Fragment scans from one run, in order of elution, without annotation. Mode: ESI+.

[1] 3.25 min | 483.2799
- 80.0545 (11);
- 87.0456 (13);
- 89.0599 (90);
- 131.0701 (9);
- 133.0860 (100);
- 144.0772 (32);
- 146.0879 (5);
- 155.0936 (5);
- 166.0889 (46);
- 168.1071 (9);
- 175.0975 (11);
- 177.1116 (70);
- 188.1044 (23);
- 210.1163 (28);
- 221.1356 (12);
- 232.1300 (18);
- 233.0780 (6);
- 243.1505 (9);
- 254.1373 (7);
- 265.1707 (7);
- 276.1538 (6);
- 283.1828 (11);
- 287.1427 (5);
- 309.1876 (5);
- 358.1897 (9);
- 472.2873 (7);
- 481.2517 (6);
- 483.2739 (11)

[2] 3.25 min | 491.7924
- 89.0595 (100);
- 102.0687 (20);
- 133.0858 (70);
- 134.0897 (20);
- 144.0828 (17);
- 166.0885 (60);
- 171.0683 (15);
- 177.1068 (56);
- 188.1030 (21);
- 210.1171 (52);
- 232.1244 (42);
- 233.0757 (30);
- 249.1429 (29);
- 254.1441 (47);
- 263.0873 (17);
- 265.1582 (16);
- 267.1512 (17);
- 277.0956 (18);
- 279.1278 (16);
- 281.1324 (26);
- 285.1014 (15);
- 298.1647 (20);
- 309.2022 (16);
- 472.2673 (18);
- 472.3000 (38);
- 481.3098 (28);
- 483.2798 (62);
- 483.7838 (29)

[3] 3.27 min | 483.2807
- 87.0429 (17);
- 89.0588 (100);
- 125.0737 (15);
- 133.0815 (23);
- 134.0878 (15);
- 139.0771 (49);
- 166.0834 (38);
- 177.1094 (16);
- 185.0801 (29);
- 199.0982 (27);
- 199.1240 (18);
- 221.1331 (18);
- 232.1339 (26);
- 233.0779 (16);
- 239.1443 (15);
- 243.1562 (15);
- 317.1270 (18);
- 321.1442 (15);
- 337.1034 (26);
- 343.1210 (16);
- 345.1547 (18);
- 349.1370 (22);
- 365.1301 (44);
- 365.7166 (15);
- 466.3233 (18);
- 469.0775 (17);
- 481.2444 (44);
- 483.2778 (24)

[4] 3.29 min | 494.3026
- 80.0540 (17);
- 87.0422 (6);
- 89.0598 (66);
- 91.0645 (5);
- 102.0673 (9);
- 111.0712 (8);
- 124.0821 (15);
- 126.0823 (5);
- 133.0859 (100);
- 146.0930 (7);
- 155.0978 (21);
- 163.0272 (6);
- 175.0968 (6);
- 177.1109 (40);
- 199.1261 (20);
- 203.0705 (5);
- 205.1411 (4);
- 220.1270 (5);
- 221.1385 (17);
- 222.1349 (7);
- 233.0755 (6);
- 258.1130 (4);
- 309.1881 (7);
- 433.1694 (7);
- 445.1859 (4);
- 448.0169 (5);
- 491.2585 (4);
- 491.3187 (4)

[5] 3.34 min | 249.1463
- 81.0697 (1);
- 131.0863 (1);
- 145.0320 (3);
- 146.9917 (3);
- 147.0791 (3);
- 156.0791 (2);
- 164.0384 (1);
- 165.0547 (2);
- 173.1314 (1);
- 174.0905 (1);
- 189.0058 (1);
- 191.1076 (1);
- 205.0342 (2);
- 207.0921 (2);
- 215.0210 (4);
- 225.0191 (1);
- 231.0750 (1);
- 233.2067 (2);
- 239.1687 (2);
- 243.0858 (2);
- 249.1459 (100)

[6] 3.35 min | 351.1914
- 124.0708 (10);
- 136.0766 (22);
- 137.0738 (3);
- 149.0615 (3);
- 164.0704 (85);
- 182.0807 (100);
- 183.0826 (9);
- 232.1263 (4);
- 233.1233 (4);
- 267.1094 (4);
- 274.1251 (4);
- 335.2212 (3);
- 349.1544 (4);
- 349.1992 (11)

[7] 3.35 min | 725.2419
- 134.1039 (5);
- 180.1007 (6);
- 182.0508 (13);
- 199.0584 (8);
- 209.0862 (6);
- 227.1084 (6);
- 228.0639 (6);
- 271.0660 (5);
- 328.6531 (7);
- 337.1071 (6);
- 351.2091 (6);
- 351.6922 (6);
- 356.0760 (5);
- 368.2463 (5);
- 369.2165 (8);
- 371.1411 (5);
- 383.1577 (8);
- 412.4745 (8);
- 472.1601 (7);
- 473.2088 (8);
- 474.2226 (6);
- 601.3519 (6);
- 669.3624 (6);
- 695.5670 (7);
- 721.9056 (10);
- 722.3736 (25);
- 723.3743 (9);
- 725.2388 (100)

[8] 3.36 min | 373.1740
- 117.0912 (11);
- 127.0397 (7);
- 137.0577 (10);
- 137.0963 (17);
- 144.1400 (7);
- 149.0580 (17);
- 166.0881 (7);
- 166.1283 (9);
- 167.0683 (11);
- 177.0596 (9);
- 204.0663 (12);
- 210.1173 (7);
- 223.1762 (9);
- 231.0346 (7);
- 232.0923 (9);
- 250.2032 (7);
- 269.0690 (8);
- 270.1686 (7);
- 278.0486 (7);
- 281.1238 (8);
- 303.1980 (8);
- 337.2101 (9);
- 349.7102 (7);
- 352.1619 (7);
- 354.0776 (7);
- 354.2549 (8);
- 356.6671 (8);
- 373.1750 (100)

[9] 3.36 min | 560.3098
- 89.0581 (6);
- 131.0694 (1);
- 133.0830 (5);
- 144.0781 (5);
- 166.0934 (3);
- 169.0501 (1);
- 177.1104 (3);
- 181.0473 (1);
- 188.1031 (2);
- 210.1142 (1);
- 232.1310 (3);
- 254.1470 (2);
- 298.1777 (2);
- 337.1059 (3);
- 342.0876 (1);
- 387.1243 (1);
- 505.2936 (2);
- 549.3211 (9);
- 549.8272 (10);
- 550.3269 (3);
- 557.2125 (2);
- 557.2935 (6);
- 557.8297 (11);
- 558.2051 (2);
- 558.3350 (7);
- 560.3101 (100)

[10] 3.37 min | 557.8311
- 89.0579 (54);
- 133.0855 (87);
- 144.0785 (31);
- 166.0916 (33);
- 177.1123 (28);
- 181.0380 (12);
- 188.1018 (23);
- 219.1559 (15);
- 221.1375 (20);
- 233.0761 (14);
- 254.1455 (20);
- 259.0839 (14);
- 261.1339 (13);
- 265.1443 (12);
- 337.1023 (28);
- 373.0483 (12);
- 407.0821 (13);
- 513.6734 (12);
- 538.3339 (12);
- 547.3278 (12);
- 548.4860 (12);
- 549.3168 (74);
- 549.8183 (59);
- 550.3235 (19);
- 555.2451 (12);
- 555.3522 (22);
- 556.1839 (14);
- 557.8273 (100)

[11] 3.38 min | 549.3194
- 89.0602 (15);
- 133.0860 (15);
- 144.0744 (4);
- 166.0911 (9);
- 177.1107 (17);
- 188.1024 (12);
- 232.1299 (4);
- 233.0760 (12);
- 233.1125 (5);
- 234.0780 (3);
- 252.1762 (3);
- 254.1267 (5);
- 254.1465 (4);
- 276.1570 (5);
- 337.1049 (100);
- 338.1098 (23);
- 339.1153 (7);
- 424.1822 (3);
- 462.1370 (3);
- 549.3149 (5)

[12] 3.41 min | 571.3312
- 87.0406 (15);
- 89.0575 (26);
- 102.0682 (19);
- 105.0264 (12);
- 133.0852 (100);
- 134.0880 (16);
- 166.0907 (19);
- 175.0972 (15);
- 177.1144 (66);
- 184.0756 (24);
- 188.1053 (69);
- 221.1394 (16);
- 222.1468 (29);
- 232.1397 (22);
- 252.1617 (17);
- 254.1461 (30);
- 275.1149 (15);
- 307.1931 (12);
- 314.1240 (13);
- 337.1012 (25);
- 338.1093 (13);
- 365.1353 (67);
- 367.1928 (14);
- 478.2417 (13);
- 560.3425 (25);
- 567.7925 (15);
- 568.3196 (12);
- 569.3480 (12)

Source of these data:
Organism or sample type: Homo sapiens
Acquired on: maXis
Material: feces
Study: Danone fermentation study
